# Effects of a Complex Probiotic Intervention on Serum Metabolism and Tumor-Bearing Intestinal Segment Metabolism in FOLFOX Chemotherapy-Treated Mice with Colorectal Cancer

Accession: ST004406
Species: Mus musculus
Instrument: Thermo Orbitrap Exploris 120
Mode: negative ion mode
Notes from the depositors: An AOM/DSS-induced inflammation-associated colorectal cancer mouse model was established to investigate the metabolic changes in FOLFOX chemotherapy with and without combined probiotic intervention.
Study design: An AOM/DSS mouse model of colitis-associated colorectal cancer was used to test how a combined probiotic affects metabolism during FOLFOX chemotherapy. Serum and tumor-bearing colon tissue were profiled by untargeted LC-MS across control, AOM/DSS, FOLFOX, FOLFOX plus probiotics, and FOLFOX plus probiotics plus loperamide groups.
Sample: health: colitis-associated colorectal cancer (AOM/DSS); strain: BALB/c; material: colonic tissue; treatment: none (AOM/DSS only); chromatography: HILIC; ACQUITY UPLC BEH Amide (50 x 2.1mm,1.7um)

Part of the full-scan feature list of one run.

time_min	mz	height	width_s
1.47	140.010	1.3e5	5
1.47	329.989	1.3e5	4
1.47	357.997	1.1e5	5
1.47	281.024	9.5e4	3
1.47	118.926	7.8e4	9
1.47	112.999	6.9e4	18
1.48	237.054	6.9e5	4
1.48	239.039	4.5e5	5
1.48	242.013	4.5e5	5
1.48	214.995	4.1e5	5
1.48	337.061	2.9e5	3
1.48	257.987	2.9e5	5
1.48	353.035	2.5e5	3
1.48	165.019	2.0e5	12
1.48	192.066	2.0e5	5
1.48	230.968	1.9e5	4
1.48	278.050	1.8e5	5
1.48	216.992	1.7e5	4
1.48	351.971	1.6e5	5
1.48	345.963	1.6e5	5
1.48	315.946	1.2e5	3
1.48	296.998	1.1e5	3
1.48	385.016	1.1e5	5
1.48	383.918	9.8e4	3
1.48	486.378	9.7e4	3
1.48	340.926	9.6e4	3
1.48	294.023	9.3e4	5
1.48	452.921	7.8e4	4
1.48	468.895	7.4e4	3
1.48	819.594	7.2e4	9
1.48	572.316	6.8e4	5
1.49	163.040	1.3e5	28
1.49	234.061	1.0e5	25
1.49	552.349	9.6e4	3
1.49	321.041	7.1e4	3
1.49	550.333	7.1e4	3
1.51	228.027	2.9e5	31
1.51	379.807	1.5e5	16
1.51	371.242	1.3e5	3
1.51	283.255	7.9e4	11
1.51	238.019	7.6e4	21
1.51	245.984	7.1e4	12
1.52	225.926	5.3e5	23
1.52	406.826	1.5e5	15
1.52	381.804	1.2e5	13
1.52	171.957	9.5e4	13
1.52	332.894	7.4e4	12
1.53	155.983	2.1e5	15
1.53	263.139	1.8e5	5
1.53	433.845	1.4e5	19
1.53	417.871	1.2e5	17
1.53	120.020	8.4e4	15
1.53	518.822	6.8e4	3
1.54	180.027	4.5e5	20
1.54	159.029	4.5e5	37
1.54	256.044	1.3e5	10
1.54	390.852	1.1e5	18
1.54	422.800	1.0e5	13
1.54	124.991	8.5e4	18
1.54	162.042	8.4e4	5
1.54	408.823	7.3e4	11
1.55	98.028	2.3e5	29
1.55	261.127	2.1e5	7
1.55	185.038	1.3e5	19
1.55	219.038	1.3e5	15
1.55	95.976	1.3e5	32
1.55	332.072	1.3e5	5
1.55	198.975	1.1e5	18
1.55	242.996	1.1e5	3
1.55	272.041	8.2e4	11
1.56	224.961	4.7e5	3
1.56	240.935	2.1e5	3
1.56	248.079	1.0e5	25
1.56	157.980	7.7e4	12
1.57	458.347	2.7e5	4
1.57	524.317	2.4e5	3
1.57	141.980	2.0e5	4
1.57	546.299	1.5e5	3
1.57	218.066	7.6e4	10
1.58	178.050	2.6e5	5
1.58	506.310	1.7e5	5
1.58	543.317	1.7e5	5
1.58	199.804	8.4e4	21
1.58	910.698	8.0e4	3
1.58	743.519	6.8e4	21
1.60	503.266	6.6e5	6
1.60	470.274	6.0e5	5
1.60	443.255	5.6e5	5
1.60	847.641	5.5e5	5
1.60	489.282	3.4e5	5
1.60	268.059	3.3e5	4
1.60	188.092	2.9e5	4
1.60	265.084	2.5e5	4
1.60	182.075	2.3e5	4
1.60	505.254	2.2e5	6
1.60	492.256	2.0e5	6
1.60	241.039	1.9e5	4
1.60	98.028	1.8e5	19
1.60	284.033	1.6e5	5
1.60	585.326	1.4e5	3
1.60	180.033	1.4e5	3
1.60	481.211	1.2e5	5
1.60	957.622	1.1e5	5
1.60	195.810	1.1e5	26
1.60	491.261	1.1e5	3
1.60	959.639	9.8e4	5
1.60	375.108	9.2e4	3
1.60	932.614	7.3e4	3
1.61	129.019	9.9e5	42
1.61	845.628	5.5e5	4
1.61	233.029	4.2e5	35
1.61	164.056	3.3e5	30
1.61	867.657	2.8e5	4
1.61	465.237	2.0e5	6
1.61	276.071	1.8e5	25
1.61	197.807	1.8e5	14
1.61	252.071	1.7e5	21
1.61	270.046	1.7e5	7
1.61	243.027	1.6e5	6
1.61	290.051	1.4e5	26
1.61	450.298	1.4e5	3
1.61	111.031	1.2e5	36
1.61	508.230	1.1e5	5
1.61	973.597	1.0e5	3
1.61	213.066	9.7e4	11
1.61	244.057	8.6e4	19
1.61	207.050	8.4e4	8
1.61	200.049	8.0e4	14
1.61	188.012	8.0e4	11
1.61	287.062	8.0e4	15
1.61	340.079	6.8e4	7
1.62	764.597	3.3e5	4
1.62	843.658	3.1e5	4
1.62	176.038	2.2e5	3
1.62	739.550	1.9e5	4
1.62	870.630	1.3e5	4
1.62	138.016	1.3e5	15
1.62	98.030	9.9e4	19
1.62	241.216	9.8e4	32
1.62	283.255	8.6e4	11
1.62	843.611	8.0e4	3
1.62	217.061	7.8e4	4
1.62	87.045	7.5e4	12
1.62	275.044	7.3e4	15
1.62	127.001	6.8e4	9
1.62	237.061	6.8e4	7
1.63	844.614	2.1e5	4
1.63	294.049	1.6e5	13
1.63	172.097	1.4e5	3
1.63	324.122	8.9e4	3
1.64	333.111	3.7e5	4
1.64	273.006	3.7e5	5
1.64	396.107	3.0e5	4
1.64	841.642	2.2e5	5
1.64	354.039	1.2e5	12
1.64	99.021	1.2e5	27
1.64	243.010	8.7e4	15
1.64	180.077	8.5e4	11
1.64	817.595	8.3e4	3
1.64	422.800	7.7e4	3
1.65	117.055	7.1e5	4
1.65	815.626	4.1e5	3
1.65	818.599	3.3e5	4
1.65	817.643	2.4e5	4
1.65	98.020	2.3e5	35
1.65	192.958	2.2e5	31
1.65	820.615	1.9e5	5
1.65	161.913	1.5e5	34
1.65	283.190	8.4e4	5
1.65	118.992	8.1e4	28
1.65	348.868	7.7e4	17
1.66	206.974	3.6e5	13
1.66	203.999	3.0e5	17
1.66	321.067	2.9e5	12
1.66	199.037	2.9e5	4
1.66	183.001	2.8e5	19
1.66	222.951	2.6e5	8
1.66	227.201	2.0e5	48
1.66	159.965	1.6e5	27
1.66	163.061	1.6e5	4
1.66	178.978	9.0e4	26
1.66	181.952	7.1e4	17
1.66	225.036	6.8e4	5
1.66	181.009	6.7e4	7
1.67	177.040	5.9e5	37
1.67	143.991	5.8e5	25
1.67	240.035	4.2e5	41
1.67	243.898	2.1e5	14
1.67	176.980	1.9e5	31
1.67	256.012	1.8e5	20
1.67	195.932	1.6e5	22
1.67	296.099	1.4e5	6
1.67	245.894	8.0e4	10
1.67	196.993	7.2e4	14
1.68	546.391	8.5e5	3
1.68	790.570	7.7e5	3
1.68	236.991	4.9e5	18
1.68	275.031	4.2e5	3
1.68	235.973	3.1e5	31
1.68	272.056	2.3e5	3
1.68	258.072	1.9e5	11
1.68	101.980	1.8e5	17
1.68	877.561	1.8e5	3
1.68	285.206	1.7e5	6
1.68	291.005	1.6e5	3
1.68	893.536	1.5e5	3
1.68	179.955	1.5e5	21
1.68	429.061	1.2e5	14
1.68	325.067	1.2e5	3
1.68	380.027	1.2e5	7
1.68	156.001	9.3e4	17
1.68	254.948	8.1e4	7
1.70	253.048	2.3e5	4
1.70	532.375	2.0e5	3
1.70	299.005	2.0e5	17
1.70	453.153	1.9e5	3
1.70	325.062	1.5e5	15
1.70	142.050	1.4e5	6
1.70	382.080	1.1e5	3
1.70	148.043	1.0e5	3
1.70	327.133	1.0e5	3
1.70	166.983	9.0e4	20
1.70	369.227	8.0e4	9
1.71	73.029	5.7e5	52
1.71	405.263	4.3e5	5
1.71	775.595	2.6e5	3
1.71	113.024	1.7e5	31
1.71	520.374	1.2e5	3
1.71	923.465	1.0e5	3
1.71	156.998	7.4e4	10
1.72	800.589	8.0e5	3
1.72	849.531	7.3e5	4
1.72	859.556	6.4e5	3
1.72	865.504	5.8e5	4
1.72	115.040	5.7e5	30
1.72	846.558	5.6e5	3
1.72	84.732	4.8e5	3
1.72	845.558	4.4e5	3
1.72	84.951	3.8e5	3
1.72	862.529	3.5e5	3
1.72	822.510	3.4e5	4
1.72	159.056	3.4e5	17
1.72	687.543	2.8e5	3
1.72	86.024	2.7e5	35
1.72	819.538	2.7e5	3
1.72	838.485	2.7e5	3
1.72	835.512	2.2e5	4
1.72	805.601	2.2e5	3
1.72	903.591	2.2e5	3
1.72	861.531	2.1e5	3
1.72	950.481	1.7e5	3
1.72	848.531	1.7e5	4
1.72	837.595	1.5e5	3
1.72	131.034	1.5e5	29
1.72	919.566	1.1e5	3
1.72	136.991	8.2e4	25
1.72	136.026	7.7e4	7
1.73	177.990	8.8e5	21
1.73	762.540	8.6e5	3
1.73	747.563	7.2e5	3
1.73	735.519	3.5e5	4
1.73	147.029	3.2e5	44
1.73	630.374	2.9e5	3
1.73	616.469	2.0e5	3
1.73	156.066	1.5e5	41
1.73	366.134	1.2e5	5
1.73	465.284	1.1e5	3
1.73	88.012	1.1e5	35
1.73	841.567	1.0e5	3
1.73	164.071	1.0e5	26
1.73	147.012	8.6e4	21
1.73	123.056	7.1e4	17
1.74	629.319	6.8e5	3
1.74	80.965	5.8e5	3
1.74	569.355	5.1e5	3
1.74	196.001	3.8e5	27
1.74	516.344	3.3e5	3
1.74	154.947	3.3e5	19
1.74	146.028	3.2e5	6
1.74	736.523	2.8e5	4
1.74	750.539	2.7e5	3
1.74	110.975	2.5e5	4
1.74	112.015	1.9e5	46
1.74	234.975	1.5e5	25
1.74	112.003	1.4e5	47
1.74	392.181	1.1e5	3
1.74	163.014	9.1e4	23
1.74	119.034	7.9e4	7
1.75	733.547	6.4e5	3
1.75	566.344	6.1e5	3
1.75	219.977	5.3e5	20
1.75	172.957	4.9e5	19
1.75	99.006	4.6e5	22
1.75	646.367	4.2e5	3
1.75	652.316	2.6e5	3
1.75	283.027	1.8e5	15
1.75	628.321	1.6e5	5
1.75	220.995	1.2e5	16
1.75	184.061	9.3e4	6
1.75	137.996	9.2e4	9
1.75	441.090	8.7e4	5
1.76	552.365	5.3e5	3
1.76	142.025	4.3e5	55
1.76	386.075	3.4e5	13
1.76	572.331	2.1e5	3
1.76	174.992	1.8e5	25
1.76	154.050	1.6e5	14
1.76	929.515	1.5e5	3
1.77	478.328	9.5e5	3
1.77	562.349	8.1e5	3
1.77	583.335	5.8e5	3
1.77	869.552	5.1e5	4
1.77	905.515	5.0e5	4
1.77	550.349	2.6e5	3
1.77	371.242	2.0e5	5
1.77	434.238	1.4e5	3
1.77	501.257	1.1e5	4
1.78	476.312	9.9e5	3
1.78	565.264	9.6e5	3
1.78	562.290	9.4e5	3
1.78	620.352	9.3e5	3
1.78	577.360	8.1e5	3
1.78	229.155	6.5e5	8
1.78	636.325	6.1e5	3
1.78	656.337	5.8e5	3
1.78	951.615	4.8e5	3
1.78	179.032	3.6e5	20
1.78	622.331	3.2e5	3
1.78	626.302	3.2e5	3
1.78	623.328	2.9e5	3
1.78	642.359	2.2e5	3
1.78	599.283	2.0e5	3
1.78	179.037	2.0e5	35
1.78	97.040	1.5e5	35
1.78	213.087	1.1e5	21
1.78	539.310	1.1e5	3
1.78	316.034	8.9e4	26
1.80	909.546	9.5e5	3
1.80	485.090	7.2e5	8
1.80	727.411	6.3e5	3
1.80	88.004	4.9e5	35
1.80	907.529	4.1e5	3
1.80	655.355	3.7e5	3
1.80	913.578	3.0e5	4
1.80	983.642	2.6e5	4
1.80	102.031	2.5e5	36
1.80	474.296	2.4e5	3
1.80	638.437	2.3e5	3
1.80	641.088	2.2e5	13
1.80	219.175	1.9e5	49
1.80	119.016	1.9e5	35
1.80	206.020	1.4e5	39
1.80	233.154	1.2e5	35
1.80	270.108	1.1e5	8
1.81	947.583	8.4e5	3
1.81	484.279	6.7e5	3
1.81	640.344	5.3e5	3
1.81	536.334	5.3e5	3
1.81	520.257	5.0e5	3
1.81	562.221	5.0e5	3
1.81	604.309	4.8e5	3
1.81	620.285	4.3e5	3
1.81	653.341	4.2e5	3
1.81	98.506	4.1e5	3
1.81	652.307	3.6e5	3
1.81	967.547	3.4e5	3
1.81	536.231	3.2e5	3
1.81	642.275	3.0e5	4
1.81	121.029	2.9e5	49
1.81	161.035	1.8e5	45
1.81	423.154	1.8e5	4
1.81	236.104	1.7e5	14
1.81	123.902	1.5e5	37
1.81	366.134	1.4e5	3
1.81	227.066	1.2e5	19
1.81	182.031	1.2e5	21
1.81	253.038	1.1e5	34
1.82	923.585	9.6e5	3
1.82	247.111	8.5e5	3
1.82	524.332	8.4e5	3
1.82	79.957	7.7e5	63
1.82	557.319	7.1e5	5
1.82	361.124	4.8e5	13
1.82	915.620	4.7e5	3
1.82	392.032	2.8e5	15
1.82	958.630	2.8e5	5
1.82	532.299	2.7e5	3
1.82	356.170	2.1e5	22
1.82	513.292	1.8e5	3
1.82	134.047	1.6e5	39
1.82	599.498	1.4e5	4
1.82	87.020	1.4e5	15
1.82	164.035	1.1e5	23
1.82	113.035	1.0e5	32
1.83	921.567	7.5e5	2
1.83	931.611	6.0e5	2
1.83	144.030	5.2e5	46
1.83	542.285	4.1e5	3
1.83	523.278	3.4e5	3
1.83	258.054	2.8e5	18
